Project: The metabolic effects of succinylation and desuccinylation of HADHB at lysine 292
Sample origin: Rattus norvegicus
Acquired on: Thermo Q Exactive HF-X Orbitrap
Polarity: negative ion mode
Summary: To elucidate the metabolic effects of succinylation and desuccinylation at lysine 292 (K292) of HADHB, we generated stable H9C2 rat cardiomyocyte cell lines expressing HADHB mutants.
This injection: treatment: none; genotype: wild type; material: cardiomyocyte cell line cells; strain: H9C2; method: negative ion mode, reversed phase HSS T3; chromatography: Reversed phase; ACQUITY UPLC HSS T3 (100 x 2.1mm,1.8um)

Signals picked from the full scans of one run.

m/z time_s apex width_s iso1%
89.017 21 4.7e5 18 -
83.024 23 4.0e6 5 -
89.995 32 9.6e5 17 -
83.024 33 5.8e6 14 4
85.003 33 1.4e6 11 -
91.003 33 4.8e5 10 -
273.193 35 5.1e5 3 -
201.024 35 3.1e6 4 17
321.153 35 5.8e5 3 -
178.972 36 5.5e6 4 -
314.979 36 3.0e6 4 -
171.027 37 4.9e6 4 -
478.985 37 3.9e6 4 -
280.978 37 2.8e6 6 -
444.983 37 2.3e6 3 -
143.990 37 1.7e6 5 -
198.975 37 1.4e6 4 -
157.011 37 1.4e6 5 -
253.030 37 1.1e6 4 -
154.995 37 1.1e6 5 -
309.167 37 7.3e5 4 -
362.981 38 3.9e6 4 -
526.988 38 2.3e6 4 -
238.994 38 1.9e6 4 -
158.938 38 1.5e6 4 -
447.035 38 8.3e5 4 -
731.011 39 6.9e6 3 -
127.000 39 6.6e6 5 -
473.109 39 4.8e6 4 -
813.015 39 4.2e6 2 -
637.116 39 4.0e6 3 -
555.112 39 3.8e6 4 -
962.046 39 3.8e6 3 -
391.105 39 3.7e6 4 -
895.018 39 3.3e6 2 -
719.118 39 3.1e6 3 -
373.009 39 2.8e6 3 -
79.448 39 2.5e6 3 -
76.255 39 2.2e6 4 -
96.755 39 2.0e6 4 -
459.094 39 1.7e6 3 -
455.014 39 1.7e6 3 -
140.578 39 1.6e6 3 -
619.021 39 1.5e6 2 -
88.560 39 1.3e6 3 -
82.002 39 1.2e6 3 -
76.257 39 1.2e6 3 -
541.096 39 1.1e6 3 -
295.089 39 1.1e6 4 -
213.086 40 4.6e6 5 -
131.081 40 3.7e6 6 -
127.996 40 2.8e6 4 -
309.103 40 2.7e6 5 -
209.004 40 1.8e6 4 -
98.963 41 3.0e6 4 -
154.061 42 5.2e6 10 -
296.886 42 3.5e6 13 -
450.758 43 6.2e6 3 -
296.822 43 5.2e6 14 -
238.863 43 3.2e6 3 -
397.731 43 6.0e6 3 -
504.677 43 4.9e6 3 -
398.726 43 4.4e6 3 -
448.713 43 3.2e6 13 -
399.726 43 2.5e6 4 -
502.675 43 2.3e6 4 -
402.735 43 2.3e6 4 -
340.736 44 6.4e6 4 -
518.605 44 6.2e6 3 -
462.643 44 6.0e6 3 -
574.561 44 5.9e6 4 -
168.857 44 5.8e6 5 -
156.877 44 5.7e6 5 -
506.623 44 5.6e6 4 -
792.424 44 5.6e6 3 -
228.812 44 5.6e6 4 -
332.750 44 5.2e6 4 -
274.793 44 4.4e6 5 -
580.558 44 4.3e6 3 -
112.895 44 4.0e6 4 -
513.649 44 3.9e6 3 -
484.670 44 3.7e6 4 -
428.706 44 3.2e6 4 -
286.819 44 2.9e6 4 -
170.854 44 2.3e6 4 -
406.733 44 2.2e6 4 -
348.772 44 1.6e6 4 -
440.680 45 7.2e6 4 -
458.652 45 6.9e6 3 -
400.691 45 6.7e6 4 -
520.605 45 6.3e6 4 -
796.415 45 6.2e6 3 -
288.769 45 6.2e6 4 -
402.689 45 5.7e6 4 -
166.860 45 5.3e6 5 -
346.728 45 4.6e6 4 -
448.668 45 4.4e6 4 -
404.733 45 4.4e6 4 -
516.603 45 4.3e6 3 -
498.640 45 4.3e6 4 -
